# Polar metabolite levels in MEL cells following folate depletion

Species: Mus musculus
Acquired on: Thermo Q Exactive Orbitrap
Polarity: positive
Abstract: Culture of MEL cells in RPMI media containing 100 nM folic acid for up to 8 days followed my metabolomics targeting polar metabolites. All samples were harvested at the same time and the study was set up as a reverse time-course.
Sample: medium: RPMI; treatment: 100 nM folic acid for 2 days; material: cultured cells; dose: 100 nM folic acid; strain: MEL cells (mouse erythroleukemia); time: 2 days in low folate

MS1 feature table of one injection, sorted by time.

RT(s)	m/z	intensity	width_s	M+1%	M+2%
685	521.066	2.7e5	8	12	-
685	175.144	1.9e5	19	-	-
685	134.045	1.3e5	21	-	-
685	324.216	1.0e5	245	-	-
685	383.095	9.9e4	12	-	-
685	617.947	8.1e4	9	-	-
685	304.024	8.0e4	12	-	-
685	298.052	7.8e4	10	-	-
685	483.014	7.7e4	14	-	-
685	246.133	7.6e4	146	-	-
685	237.196	7.3e4	170	-	-
686	298.992	1.3e5	13	-	-
686	543.048	1.1e5	9	13	-
686	260.053	9.5e4	16	-	-
687	243.072	2.1e5	16	-	-
687	635.143	1.2e5	12	-	-
687	340.010	9.5e4	12	-	-
687	110.035	9.0e4	12	-	-
687	199.032	8.8e4	12	-	-
687	305.000	7.9e4	16	-	-
687	222.108	7.0e4	12	-	-
687	109.028	6.9e4	14	-	-
688	449.077	4.2e5	14	16	-
688	430.098	2.1e5	13	-	-
688	391.182	7.3e4	14	-	-
689	140.995	3.2e5	14	-	-
689	279.159	2.4e5	343	-	-
689	204.027	2.0e5	14	-	-
689	208.982	1.7e5	14	-	-
689	453.083	1.1e5	13	26	-
690	334.035	6.5e5	13	9	-
690	404.025	6.3e5	14	9	-
690	351.068	2.4e5	20	-	-
690	397.096	2.4e5	14	15	-
690	431.165	8.3e4	15	-	-
692	484.276	6.4e5	17	32	5
692	277.103	5.9e5	10	9	-
692	492.062	1.4e5	12	-	-
692	431.384	1.3e5	181	-	-
692	206.152	9.3e4	21	-	-
692	164.128	8.9e4	42	-	-
696	290.145	5.2e5	14	10	-
696	336.140	2.3e5	13	17	-
696	262.139	1.2e5	12	-	-
696	313.064	7.8e4	10	-	-
697	263.087	3.4e5	12	9	-
697	291.082	2.2e5	13	15	-
697	330.073	1.3e5	35	-	-
697	374.155	8.2e4	15	-	-
699	112.050	7.9e4	16	-	-
701	360.140	1.1e5	13	-	-
701	645.130	1.1e5	16	-	-
701	433.113	1.1e5	14	-	-
701	142.948	9.3e4	26	-	-
703	489.966	5.9e5	15	23	14
703	286.103	1.4e5	23	-	-
704	489.979	1.8e5	14	7	-
706	505.943	2.1e5	13	-	-
706	340.080	1.2e5	14	-	-
706	520.099	8.8e4	13	-	-
707	388.030	3.1e5	16	11	-
708	180.087	3.6e5	88	-	-
708	162.076	2.5e5	112	-	-
708	112.051	1.9e5	16	-	-
708	746.098	1.8e5	19	25	-
708	151.096	8.4e4	202	-	-
708	186.136	7.5e4	19	-	-
708	373.104	7.2e4	14	-	-
710	290.098	1.8e5	16	17	-
710	399.144	1.5e5	36	17	-
710	168.138	1.3e5	526	-	-
710	745.201	1.2e5	12	-	-
710	250.051	1.1e5	14	-	-
710	308.064	1.1e5	17	-	-
710	257.233	7.2e4	43	-	-
710	376.099	6.7e4	9	-	-
713	407.086	6.9e5	14	16	5
713	371.265	2.1e5	23	16	-
713	234.077	2.1e5	16	-	-
713	651.109	2.0e5	14	26	-
713	245.233	1.4e5	14	-	-
713	657.123	1.3e5	14	-	-
713	150.979	1.0e5	12	-	-
713	638.144	9.9e4	14	-	-
713	89.107	9.5e4	46	-	-
713	212.212	7.2e4	21	-	-
715	454.097	6.3e5	12	13	2
715	238.038	4.0e5	12	-	-
715	168.990	3.7e5	12	-	-
715	308.082	3.2e5	12	-	-
715	308.584	3.1e5	12	-	-
715	326.056	1.2e5	13	37	-
715	669.078	1.0e5	12	-	-
715	641.148	8.1e4	9	-	-
716	484.116	1.9e5	12	16	-
717	590.089	6.8e5	16	20	-
717	310.086	5.1e5	17	-	-
717	259.092	2.6e5	10	-	-
718	464.097	9.4e4	15	15	-
722	544.903	1.1e5	10	-	-
722	214.099	7.6e4	51	-	-
722	441.102	7.5e4	16	-	-
723	259.021	3.4e5	13	9	-
723	520.970	2.8e5	13	27	19
723	536.949	1.6e5	12	8	-
724	523.971	8.0e5	13	17	8
724	383.399	7.0e5	51	27	5
724	405.009	5.0e5	14	9	-
724	540.933	2.6e5	12	12	-
724	245.076	2.4e5	16	-	-
724	226.180	2.0e5	261	-	-
724	277.031	2.0e5	14	-	-
724	578.924	1.9e5	14	-	-
724	325.043	1.4e5	16	-	-
724	419.036	1.3e5	12	-	-
724	428.275	1.0e5	214	-	-
724	528.925	1.0e5	13	33	33
724	188.115	9.7e4	14	-	-
724	561.968	8.2e4	16	-	-
724	620.899	7.4e4	9	-	-
724	294.058	6.7e4	13	-	-
724	426.990	6.6e4	14	-	-
725	422.036	8.9e5	15	10	2
725	506.959	8.8e5	17	-	-
725	524.955	3.3e5	14	16	14
725	530.034	1.2e5	15	12	-
726	522.921	5.8e5	10	10	5
726	243.026	4.6e5	16	-	-
726	139.018	4.0e5	37	-	-
726	97.029	3.6e5	14	-	-
726	97.027	3.3e5	14	-	-
726	968.943	2.6e5	14	-	-
726	537.898	1.7e5	12	9	-
726	123.040	1.3e5	32	-	-
726	990.916	8.1e4	12	-	-
726	985.969	8.0e4	9	-	-
726	140.997	7.8e4	35	-	-
726	212.084	7.6e4	39	-	-
728	276.195	5.7e5	364	-	-
728	502.033	9.7e4	15	-	-
728	375.223	8.5e4	17	-	-
729	417.969	5.9e5	14	7	26
729	225.016	2.8e5	19	-	-
729	416.985	1.7e5	20	-	-
729	127.039	1.4e5	19	-	-
729	98.984	6.7e4	21	-	-
731	824.971	2.8e5	14	-	-
731	846.948	1.0e5	9	-	-
731	434.996	1.0e5	14	-	-
731	528.941	8.6e4	24	-	-
732	340.019	1.0e5	23	-	-
732	400.970	7.8e4	15	-	-
733	176.995	2.1e5	16	-	-
733	358.029	1.6e5	19	-	-
733	338.039	1.1e5	10	-	-
733	680.998	7.6e4	12	-	-
733	698.970	7.2e4	9	-	-
733	714.948	6.8e4	9	-	-
735	260.001	7.0e4	10	-	-
736	292.982	6.7e5	14	5	-
736	362.985	4.1e5	14	-	-
736	314.964	2.0e5	12	-	-
736	218.974	1.6e5	12	-	-
736	147.029	1.2e5	12	-	-
736	365.049	9.7e4	12	-	-
736	266.966	8.1e4	28	-	-
736	129.018	6.7e4	9	-	-
737	256.030	5.2e5	13	14	16
737	360.068	1.7e5	12	-	-
738	272.007	4.4e5	14	9	-
738	297.056	3.5e5	14	16	14
738	230.990	2.2e5	14	-	-
738	193.034	1.8e5	12	-	-
738	139.002	1.3e5	12	-	-
738	274.040	1.2e5	13	-	-
738	175.024	1.2e5	14	-	-
738	289.980	8.8e4	13	-	-
738	344.206	7.3e4	182	-	-
738	407.043	7.0e4	8	-	-
739	313.034	1.9e5	14	-	-
740	128.107	3.7e5	537	-	-
740	198.112	8.2e4	182	-	-
741	364.202	2.3e5	16	43	-
741	301.043	7.4e4	12	-	-
743	521.938	3.9e5	14	-	-
743	507.962	1.4e5	14	23	-
743	384.077	8.2e4	17	-	-
743	713.965	6.8e4	9	-	-
744	505.960	8.1e5	14	-	-
744	353.003	5.2e5	15	8	2
744	371.013	4.9e5	16	10	-
745	112.051	1.7e5	19	-	-
745	522.987	1.2e5	14	15	-
745	562.964	1.1e5	14	-	-
745	484.020	8.7e4	13	-	-
746	464.081	1.9e5	13	15	-
747	606.084	6.3e5	16	21	-
747	404.025	4.9e5	16	-	-
747	505.974	4.0e5	15	6	-
747	214.647	1.9e5	23	27	-
747	744.679	1.4e5	28	-	-
747	543.920	8.4e4	14	-	-
747	527.957	8.2e4	14	-	-
747	324.059	7.5e4	20	-	-
750	157.170	9.8e4	94	-	-
750	819.045	7.2e4	14	-	-
752	372.238	1.2e5	156	20	-
752	744.951	8.1e4	21	-	-
754	185.128	2.2e5	26	28	-
757	369.249	8.3e5	22	19	3
757	236.998	1.1e5	42	-	-
757	744.588	9.9e4	30	-	-
757	247.166	9.4e4	231	-	-
759	116.071	7.8e5	21	6	-
759	133.097	5.6e5	19	5	-
759	115.087	1.8e5	21	-	-
760	404.286	9.1e4	22	15	-
761	202.647	2.4e5	21	20	-
764	412.941	3.0e5	22	6	-
764	407.985	2.7e5	22	-	-
764	424.102	1.7e5	10	16	-
764	434.923	1.0e5	20	-	-
764	744.770	9.1e4	23	-	-
764	744.862	8.1e4	28	-	-
765	274.971	1.6e5	23	-	-
765	453.955	7.2e4	25	17	-
766	179.128	3.3e5	26	19	-
766	213.016	1.3e5	27	-	-
766	230.042	1.1e5	33	-	-
766	744.497	8.5e4	23	-	-
766	235.913	7.0e4	115	-	-
768	97.028	1.3e5	28	-	-
771	146.165	6.9e5	26	8	-
771	189.135	2.0e5	21	-	-
771	330.073	9.8e4	26	-	-
773	144.102	6.8e5	19	7	-
773	988.584	1.3e5	12	-	-
773	341.067	7.2e4	14	-	-
778	340.063	6.4e5	16	-	-
778	526.997	2.8e5	15	13	4
778	328.057	1.9e5	12	7	-
778	988.528	9.7e4	19	-	-
780	243.157	3.6e5	24	21	-
782	567.961	9.7e4	17	-	-
784	561.944	5.5e5	17	11	-
784	545.981	4.1e5	15	11	-
784	372.035	3.4e5	13	10	13
784	563.977	3.2e5	19	22	13
784	545.965	3.0e5	16	33	23
784	152.057	1.5e5	20	-	-
784	583.926	1.4e5	20	-	-
784	988.645	1.4e5	19	-	-
784	988.762	1.3e5	12	-	-
784	422.036	1.2e5	17	-	-
784	586.994	1.2e5	17	-	-
784	262.050	1.1e5	12	-	-
784	127.061	1.1e5	34	-	-
784	988.585	1.0e5	7	-	-
784	562.993	9.4e4	17	-	-
784	603.023	9.2e4	18	-	-
784	364.065	8.4e4	21	-	-
784	988.822	8.2e4	9	-	-
785	598.068	3.6e5	17	20	-
788	405.009	3.8e5	14	11	3
788	444.031	3.6e5	17	-	-
790	250.038	9.2e4	15	-	-
791	257.153	1.1e5	21	-	-
793	714.475	6.0e5	39	-	-
793	714.307	7.8e4	10	-	-
793	952.634	7.5e4	9	-	-
795	477.063	5.5e5	12	15	3
796	499.045	1.5e5	12	15	-
797	715.308	7.2e4	6	-	-
798	499.987	7.6e4	15	-	-
800	857.569	2.1e5	18	-	-
803	714.392	3.0e5	30	-	-
803	659.901	1.5e5	33	-	-
803	659.594	1.1e5	6	-	-
803	952.743	1.0e5	19	-	-
803	272.112	9.4e4	63	-	-
803	952.856	9.1e4	7	-	-
805	779.791	3.7e5	28	-	-
805	715.143	1.8e5	28	-	-
805	659.824	1.4e5	24	-	-
805	659.670	1.1e5	25	-	-
805	659.978	1.1e5	4	-	-
805	142.948	8.0e4	63	-	-
806	714.892	7.9e5	34	-	-
806	255.097	6.8e5	41	11	-
806	779.609	4.8e5	39	-	-
806	714.976	4.6e5	33	-	-
806	779.427	4.2e5	34	-	-
806	857.469	2.6e5	22	-	-
806	779.882	2.5e5	24	-	-
806	290.123	2.3e5	73	-	-
806	715.226	1.6e5	9	-	-
806	779.972	1.5e5	37	-	-
806	659.747	1.2e5	22	-	-
806	952.521	1.2e5	15	-	-
806	247.093	1.1e5	60	-	-
806	780.064	1.1e5	22	-	-
808	857.368	2.3e5	24	-	-
808	857.268	1.5e5	27	66	-
811	779.518	4.8e5	36	-	-
811	779.335	3.2e5	30	-	-
811	779.244	1.2e5	40	-	-
811	857.170	9.3e4	19	-	-
811	881.661	6.7e4	6	-	-
812	779.700	5.0e5	37	-	-
812	715.059	3.2e5	30	-	-
815	167.154	3.3e5	206	-	-
815	835.258	1.0e5	6	-	-
817	991.804	1.1e5	15	-	-
817	857.669	1.1e5	15	-	-
817	171.185	1.1e5	58	-	-
817	216.632	9.4e4	19	-	-
818	146.980	6.5e5	252	-	-
818	835.417	8.2e4	13	-	-
818	755.852	7.9e4	6	-	-
820	933.463	1.6e5	18	-	-
820	793.695	1.2e5	10	-	-
821	143.154	2.5e5	340	-	-
821	212.212	2.1e5	216	-	-
821	793.495	1.4e5	10	-	-
821	933.347	1.3e5	16	-	-
821	234.077	9.5e4	120	-	-
821	539.993	7.8e4	17	-	-
823	991.617	2.0e5	12	-	-
823	755.758	1.0e5	9	-	-
824	881.660	9.4e4	16	-	-
826	130.086	6.2e5	19	-	-
826	933.521	1.5e5	21	-	-
826	991.491	1.4e5	6	-	-
826	991.678	1.3e5	18	-	-
826	881.548	1.0e5	7	-	-
826	991.552	1.0e5	18	-	-
826	144.138	9.1e4	65	-	-
826	103.955	9.1e4	58	-	-
826	755.805	7.9e4	9	-	-
827	90.095	8.8e4	19	-	-
827	881.715	8.5e4	10	-	-
827	84.081	8.5e4	24	-	-
829	247.184	2.9e5	21	-	-
829	154.124	2.4e5	18	-	-
829	933.404	2.0e5	25	-	-
829	933.225	1.7e5	10	-	-
829	128.071	1.5e5	25	-	-
829	793.443	1.3e5	9	-	-
829	857.368	1.2e5	9	-	-
829	233.914	8.6e4	45	-	-
829	197.017	7.2e4	104	-	-
829	135.088	6.8e4	16	-	-
830	184.181	5.6e5	327	-	-
830	933.287	1.3e5	24	-	-
830	89.107	1.1e5	61	-	-
830	991.428	9.0e4	6	-	-
830	199.091	8.4e4	15	-	-
830	145.985	7.1e4	224	-	-
832	141.139	2.6e5	334	-	-
832	536.008	7.7e4	18	-	-
833	881.491	8.8e4	6	-	-
835	793.393	1.3e5	4	-	-
835	793.596	7.3e4	6	-	-
839	933.345	1.8e5	9	-	-
842	182.165	2.5e5	305	-	-
842	835.311	1.1e5	7	-	-
842	715.143	1.0e5	6	-	-
844	159.149	2.2e5	333	-	-
844	714.391	1.7e5	9	-	-
844	162.929	9.9e4	46	-	-
844	144.927	9.5e4	51	-	-
844	991.929	9.5e4	7	-	-
845	115.123	3.2e5	55	-	-
845	149.013	8.9e4	65	-	-
845	150.112	8.6e4	258	-	-
846	70.065	1.8e5	7	-	-
846	202.921	6.8e4	55	-	-
848	175.129	1.2e5	6	-	-
849	175.110	4.9e5	9	-	-
849	437.345	7.0e4	15	-	-
851	70.065	3.7e5	4	-	-
852	175.110	8.4e5	13	-	-
852	175.126	5.4e5	10	-	-
852	138.105	2.1e5	7	-	-
852	177.126	8.7e4	7	-	-
852	100.112	7.3e4	68	-	-
852	464.373	7.2e4	288	-	-
854	835.310	2.0e5	6	-	-
854	235.047	7.0e4	6	-	-
855	218.186	2.1e5	58	-	-
855	228.232	8.9e4	510	-	-
857	70.065	6.1e5	6	-	-
857	219.083	4.5e5	26	-	-
857	714.474	3.3e5	13	-	-
857	129.113	2.8e5	22	-	-
857	131.101	2.2e5	18	-	-
857	112.112	1.3e5	43	-	-
857	558.986	1.1e5	16	-	-
857	217.191	9.8e4	191	-	-
857	114.055	9.1e4	28	-	-
